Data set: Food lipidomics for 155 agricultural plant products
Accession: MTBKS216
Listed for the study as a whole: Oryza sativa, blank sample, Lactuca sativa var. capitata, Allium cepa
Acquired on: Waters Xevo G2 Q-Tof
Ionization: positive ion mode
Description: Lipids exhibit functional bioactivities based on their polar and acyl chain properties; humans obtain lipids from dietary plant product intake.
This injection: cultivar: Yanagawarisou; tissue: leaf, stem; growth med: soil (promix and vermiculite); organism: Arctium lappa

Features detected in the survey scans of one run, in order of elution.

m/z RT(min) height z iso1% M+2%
617.587 7.41 4.6e2 1 59 -
171.144 7.41 4.6e2 - - -
536.365 7.41 4.4e2 - - -
688.491 7.41 3.5e2 - - -
147.934 7.43 8.0e2 - - -
188.953 7.43 7.0e2 - - -
169.134 7.43 4.8e2 - - -
760.593 7.43 4.3e2 - - -
479.515 7.43 3.7e2 - - -
615.579 7.43 2.9e2 - - -
1038.833 7.44 1.2e3 - - -
893.546 7.44 1.0e3 - - -
934.799 7.44 6.1e2 - - -
177.164 7.44 5.0e2 - - -
1463.997 7.44 3.7e2 - - -
921.768 7.44 2.8e2 - - -
782.569 7.46 1.5e3 1 46 -
391.335 7.46 7.5e2 - - -
1468.007 7.46 7.1e2 1 120 -
203.186 7.46 6.5e2 - - -
780.554 7.46 6.3e2 1 56 -
716.522 7.46 6.2e2 - - -
585.514 7.46 6.0e2 - - -
540.456 7.46 4.3e2 - - -
651.388 7.46 4.1e2 - - -
713.514 7.46 3.9e2 - - -
443.365 7.46 3.7e2 - - -
414.316 7.46 3.4e2 - - -
870.688 7.46 2.9e2 - - -
714.504 7.48 1.4e3 - - -
445.386 7.48 7.8e2 - - -
507.467 7.48 6.8e2 - - -
1465.976 7.48 3.4e2 - - -
547.543 7.49 1.2e3 - - -
539.570 7.49 7.7e2 - - -
1180.762 7.49 7.1e2 - - -
1465.943 7.49 4.5e2 - - -
269.227 7.49 4.3e2 - - -
855.721 7.49 3.2e2 - - -
752.619 7.49 3.0e2 - - -
534.420 7.50 1.4e3 - - -
645.356 7.50 8.2e2 1 52 -
643.342 7.50 7.5e2 - - -
651.402 7.50 5.4e2 - - -
338.336 7.50 4.4e2 - - -
203.174 7.50 3.6e2 - - -
595.492 7.51 9.2e2 - - -
1470.018 7.51 6.6e2 - - -
750.694 7.51 5.5e2 - - -
756.567 7.51 4.4e2 - - -
780.539 7.51 4.4e2 - - -
780.571 7.51 4.0e2 - - -
782.635 7.52 1.3e3 1 63 -
894.541 7.52 8.5e2 - - -
575.501 7.52 6.0e2 - - -
170.124 7.52 4.6e2 - - -
392.291 7.52 4.3e2 - - -
908.522 7.52 3.6e2 - - -
842.703 7.52 3.6e2 1 61 -
783.656 7.53 1.0e3 1 18 -
756.556 7.53 6.0e2 - - -
881.746 7.53 5.8e2 - - -
599.505 7.53 3.1e2 - - -
697.489 7.53 4.0e2 - - -
1449.991 7.53 4.0e2 - - -
643.427 7.53 3.2e2 - - -
876.817 7.53 2.8e2 - - -
391.286 7.54 1.2e3 - - -
835.768 7.54 6.5e2 - - -
876.794 7.54 6.1e2 - - -
149.028 7.54 4.7e2 - - -
1465.023 7.54 3.9e2 - - -
782.645 7.55 1.3e3 1 65 -
1108.891 7.55 7.5e2 - - -
873.568 7.55 6.9e2 - - -
760.575 7.55 6.6e2 - - -
543.491 7.56 1.4e3 1 41 -
706.640 7.56 7.9e2 - - -
780.554 7.56 7.7e2 - - -
760.589 7.56 6.8e2 - - -
535.500 7.56 5.4e2 - - -
128.106 7.56 3.0e2 - - -
644.438 7.56 2.9e2 - - -
766.682 7.57 7.9e2 - - -
715.507 7.57 6.5e2 - - -
834.758 7.57 6.1e2 - - -
695.460 7.57 6.0e2 - - -
697.480 7.57 3.9e2 - - -
523.540 7.57 3.6e2 - - -
177.164 7.58 1.4e3 - - -
782.576 7.58 1.1e3 1 33 35
596.475 7.58 7.1e2 - - -
335.264 7.58 6.9e2 - - -
1060.910 7.58 6.0e2 - - -
713.492 7.58 5.1e2 - - -
835.780 7.58 4.6e2 - - -
267.211 7.58 4.5e2 - - -
1468.993 7.58 3.8e2 - - -
872.653 7.58 3.8e2 - - -
892.058 7.58 3.8e2 - - -
325.293 7.58 3.7e2 - - -
909.521 7.58 3.7e2 - - -
597.492 7.58 3.3e2 - - -
1471.042 7.58 3.2e2 - - -
1463.989 7.58 2.8e2 - - -
149.932 7.60 1.4e3 - - -
147.932 7.60 1.3e3 - - -
1179.781 7.60 1.3e3 - - -
203.179 7.60 1.1e3 - - -
391.334 7.60 1.1e3 - - -
413.317 7.60 8.4e2 - - -
579.420 7.60 6.6e2 - - -
711.472 7.60 4.5e2 - - -
639.477 7.60 4.3e2 - - -
457.386 7.60 4.3e2 - - -
1180.799 7.61 1.0e3 - - -
551.422 7.61 9.4e2 - - -
706.650 7.61 8.9e2 - - -
786.586 7.61 4.5e2 - - -
255.206 7.61 3.8e2 - - -
643.436 7.61 3.6e2 - - -
874.585 7.61 3.2e2 - - -
321.260 7.61 3.2e2 - - -
399.300 7.61 3.1e2 - - -
1182.778 7.63 1.4e3 1 34 -
522.534 7.63 1.2e3 - - -
712.487 7.63 1.0e3 - - -
891.045 7.63 6.8e2 - - -
757.544 7.63 4.5e2 - - -
189.161 7.63 4.0e2 - - -
726.693 7.64 1.3e3 - - -
425.377 7.64 1.1e3 - - -
190.959 7.64 1.1e3 - - -
765.635 7.64 8.9e2 - - -
625.432 7.64 8.3e2 - - -
583.439 7.64 8.2e2 - - -
597.421 7.64 7.9e2 - - -
409.380 7.64 7.2e2 - - -
688.499 7.64 6.1e2 - - -
426.380 7.64 5.3e2 - - -
443.366 7.64 5.3e2 - - -
890.525 7.65 9.6e2 - - -
889.542 7.65 5.6e2 2 164 -
783.557 7.65 5.0e2 - - -
760.569 7.65 3.5e2 - - -
691.654 7.65 2.9e2 - - -
909.772 7.67 1.2e3 1 73 -
754.717 7.67 9.5e2 - - -
871.729 7.67 4.3e2 - - -
507.483 7.67 3.3e2 - - -
692.524 7.67 2.9e2 - - -
792.690 7.69 8.5e2 - - -
719.467 7.69 2.9e2 - - -
764.625 7.70 1.2e3 - - -
169.132 7.70 5.0e2 - - -
834.774 7.70 5.0e2 - - -
444.388 7.70 4.9e2 - - -
900.711 7.70 4.8e2 - - -
965.815 7.70 3.5e2 1 59 -
595.495 7.70 3.2e2 - - -
939.785 7.70 3.2e2 - - -
427.372 7.70 3.0e2 - - -
943.799 7.70 3.0e2 - - -
924.788 7.70 2.9e2 - - -
747.611 7.72 8.5e2 - - -
190.960 7.72 7.8e2 - - -
893.526 7.72 4.5e2 - - -
171.150 7.72 4.1e2 - - -
652.659 7.72 3.9e2 - - -
781.559 7.72 3.5e2 - - -
759.570 7.74 5.1e2 - - -
697.469 7.74 4.0e2 - - -
930.814 7.76 4.7e2 - - -
922.762 7.76 4.3e2 - - -
873.574 7.77 9.0e2 - - -
170.132 7.79 8.0e2 - - -
1052.861 7.79 8.0e2 - - -
856.735 7.79 6.8e2 - - -
203.180 7.79 5.3e2 - - -
921.740 7.79 3.8e2 - - -
890.550 7.80 7.3e2 2 55 -
689.492 7.80 5.7e2 - - -
844.738 7.80 3.6e2 - - -
1467.018 7.80 3.2e2 - - -
895.535 7.80 3.0e2 - - -
788.580 7.82 9.6e2 - - -
890.034 7.82 6.2e2 - - -
752.637 7.82 5.9e2 - - -
149.131 7.82 5.2e2 - - -
177.163 7.84 1.0e3 - - -
836.680 7.84 7.7e2 - - -
695.447 7.84 5.2e2 - - -
191.180 7.84 5.1e2 - - -
341.322 7.84 4.8e2 - - -
894.555 7.84 4.1e2 - - -
780.663 7.87 1.1e3 - - -
708.668 7.87 7.2e2 - - -
688.493 7.87 5.4e2 - - -
599.506 7.87 4.9e2 - - -
716.519 7.90 7.7e2 - - -
745.589 7.90 6.8e2 - - -
1077.891 7.90 4.9e2 - - -
1039.891 7.90 4.5e2 - - -
891.686 7.92 8.5e2 - - -
987.832 7.92 4.8e2 1 63 -
410.386 7.92 4.7e2 - - -
1064.905 7.92 3.6e2 1 80 -
794.713 7.94 7.7e2 - - -
167.039 7.94 7.0e2 - - -
893.539 7.94 5.8e2 - - -
1001.829 7.94 5.6e2 1 64 -
1000.856 7.94 5.3e2 - - -
899.063 7.94 3.4e2 - - -
1063.908 7.94 3.3e2 - - -
397.382 7.94 2.8e2 - - -
966.799 7.97 1.0e3 1 46 -
902.730 7.97 6.8e2 - - -
1012.845 7.97 6.0e2 - - -
987.872 7.97 4.5e2 - - -
952.808 7.97 3.8e2 - - -
783.566 7.97 3.2e2 - - -
924.797 7.99 6.4e2 - - -
706.626 7.99 3.4e2 - - -
872.593 8.00 1.3e3 - - -
1026.863 8.00 2.8e2 1 73 -
149.934 8.01 4.5e2 - - -
1023.881 8.01 4.4e2 - - -
795.733 8.01 3.5e2 - - -
207.155 8.01 3.0e2 - - -
171.144 8.02 3.5e2 - - -
714.490 8.03 1.1e3 - - -
859.758 8.03 4.4e2 - - -
688.472 8.03 4.0e2 - - -
872.561 8.04 1.0e3 - - -
1132.311 8.04 1.0e3 1 42 -
858.769 8.04 4.9e2 - - -
604.603 8.04 7.6e2 - - -
820.707 8.04 6.5e2 1 54 -
857.503 8.04 5.6e2 - - -
167.032 8.04 4.7e2 - - -
125.105 8.04 3.3e2 - - -
1022.872 8.04 3.3e2 - - -
899.033 8.04 2.8e2 1 64 -
758.560 8.05 9.2e2 - - -
170.130 8.05 8.8e2 - - -
716.524 8.05 4.5e2 - - -
756.546 8.05 4.4e2 - - -
535.426 8.05 4.3e2 - - -
279.159 8.05 4.2e2 - - -
858.754 8.05 4.0e2 - - -
695.479 8.05 2.9e2 - - -
147.933 8.05 9.0e2 - - -
688.486 8.05 5.1e2 - - -
822.745 8.05 4.3e2 - - -
808.697 8.05 3.5e2 - - -
1078.902 8.05 3.5e2 - - -
1064.895 8.05 3.1e2 - - -
715.515 8.05 3.1e2 - - -
898.785 8.06 1.1e3 - - -
766.644 8.06 9.4e2 - - -
782.723 8.06 8.9e2 - - -
758.577 8.06 8.5e2 - - -
1173.332 8.06 4.2e2 - - -
1169.319 8.06 3.7e2 - - -
1023.895 8.06 3.5e2 - - -
575.496 8.06 2.9e2 - - -
714.501 8.06 1.0e3 - - -
780.672 8.06 7.6e2 - - -
937.804 8.06 5.9e2 - - -
873.577 8.06 5.1e2 - - -
1170.351 8.06 4.3e2 1 60 -
604.592 8.06 4.1e2 - - -
755.747 8.06 3.5e2 - - -
783.574 8.06 3.4e2 - - -
128.109 8.06 2.9e2 - - -
820.740 8.06 1.3e3 - - -
754.725 8.06 9.9e2 1 54 20
1037.867 8.06 9.1e2 - - -
773.529 8.06 4.9e2 - - -
1171.349 8.06 3.8e2 - - -
771.510 8.06 3.6e2 - - -
888.064 8.06 2.9e2 2 84 -
129.104 8.07 4.5e2 - - -
708.680 8.07 3.3e2 - - -
563.544 8.07 3.1e2 - - -
183.149 8.07 2.8e2 - - -
923.788 8.07 5.0e2 1 53 -
809.739 8.07 3.3e2 - - -
899.053 8.07 3.2e2 - - -
604.618 8.07 3.0e2 - - -
170.130 8.08 8.9e2 - - -
893.521 8.08 6.9e2 - - -
1078.915 8.08 3.6e2 - - -
147.931 8.08 8.6e2 - - -
149.024 8.08 8.3e2 - - -
207.163 8.08 3.2e2 - - -
688.455 8.09 4.0e2 - - -
188.959 8.09 1.1e3 - - -
922.780 8.09 6.9e2 - - -
759.562 8.09 5.0e2 - - -
754.743 8.10 6.7e2 - - -
894.537 8.10 6.5e2 - - -
780.664 8.10 4.7e2 - - -
735.661 8.10 4.1e2 - - -
760.578 8.10 3.0e2 - - -
908.524 8.10 4.8e2 - - -
847.770 8.10 4.4e2 - - -
897.783 8.10 9.9e2 - - -
898.775 8.10 5.1e2 - - -
783.735 8.10 4.1e2 - - -
899.545 8.10 4.1e2 - - -
736.673 8.10 3.5e2 - - -
766.652 8.11 9.8e2 - - -
665.637 8.11 6.2e2 - - -
167.035 8.11 4.8e2 - - -
772.531 8.11 3.6e2 - - -
795.729 8.11 3.2e2 - - -
754.715 8.11 9.2e2 - - -
715.509 8.11 6.2e2 - - -
873.583 8.11 5.8e2 - - -
169.133 8.11 5.4e2 - - -
768.679 8.11 4.0e2 - - -
713.501 8.11 3.5e2 - - -
716.515 8.12 5.9e2 - - -
756.554 8.12 4.7e2 - - -
695.463 8.12 3.8e2 1 68 -
768.640 8.12 3.6e2 - - -
772.507 8.12 3.5e2 - - -
536.508 8.12 3.3e2 - - -
1070.332 8.12 3.1e2 1 45 -
767.653 8.12 5.4e2 - - -
714.507 8.13 1.4e3 - - -
690.502 8.13 1.3e3 - - -
893.534 8.13 8.5e2 - - -
1038.862 8.13 3.8e2 - - -
796.718 8.13 3.7e2 - - -
1465.979 8.13 3.5e2 - - -
895.541 8.13 3.3e2 - - -
538.438 8.13 9.7e2 - - -
888.079 8.13 6.1e2 - - -
199.168 8.13 4.2e2 - - -
724.692 8.13 3.8e2 - - -
773.504 8.13 3.1e2 - - -
780.680 8.13 2.9e2 - - -
1063.909 8.14 1.3e3 1 78 -
808.730 8.14 1.1e3 - - -
758.566 8.14 9.4e2 1 70 -
1036.878 8.14 8.8e2 - - -
794.716 8.14 8.4e2 - - -
893.561 8.14 4.2e2 - - -
167.032 8.14 5.3e2 - - -
889.552 8.14 5.1e2 - - -
535.423 8.14 5.0e2 - - -
774.524 8.14 4.3e2 - - -
891.549 8.14 3.8e2 - - -
392.288 8.14 3.5e2 - - -
139.121 8.14 3.4e2 - - -
873.577 8.15 6.7e2 - - -
889.536 8.15 5.2e2 - - -
169.136 8.15 5.0e2 - - -
338.341 8.15 4.2e2 - - -
710.676 8.15 3.2e2 - - -
783.571 8.15 3.0e2 - - -
691.504 8.15 9.1e2 - - -
1024.856 8.15 7.0e2 - - -
887.775 8.15 5.1e2 - - -
688.497 8.15 4.6e2 - - -
687.604 8.15 3.0e2 - - -
712.491 8.16 7.1e2 - - -
884.773 8.16 6.9e2 - - -
888.791 8.16 6.1e2 - - -
893.544 8.16 5.9e2 1 84 -
962.818 8.16 4.3e2 - - -
684.655 8.17 8.8e2 - - -
850.768 8.17 4.0e2 - - -
1066.923 8.17 3.7e2 - - -
697.470 8.17 2.8e2 - - -
708.665 8.18 1.3e3 - - -
890.046 8.18 7.2e2 2 69 -
889.776 8.18 6.6e2 - - -
1113.762 8.18 5.0e2 - - -
673.466 8.18 4.4e2 - - -
780.560 8.18 3.5e2 - - -
988.834 8.19 1.1e3 1 77 -
773.526 8.19 5.2e2 - - -
716.524 8.19 3.7e2 - - -
942.817 8.20 1.1e3 1 91 39
887.792 8.20 9.3e2 - - -
129.106 8.20 4.0e2 - - -
917.834 8.21 3.8e2 - - -
989.861 8.21 8.0e2 - - -
928.798 8.21 7.6e2 - - -
893.723 8.21 6.7e2 1 55 -
1003.854 8.21 5.4e2 - - -
411.393 8.21 5.1e2 - - -
538.430 8.21 4.0e2 - - -
171.154 8.21 3.0e2 - - -
886.784 8.22 1.0e3 - - -
893.704 8.22 9.2e2 - - -
895.694 8.22 3.0e2 - - -
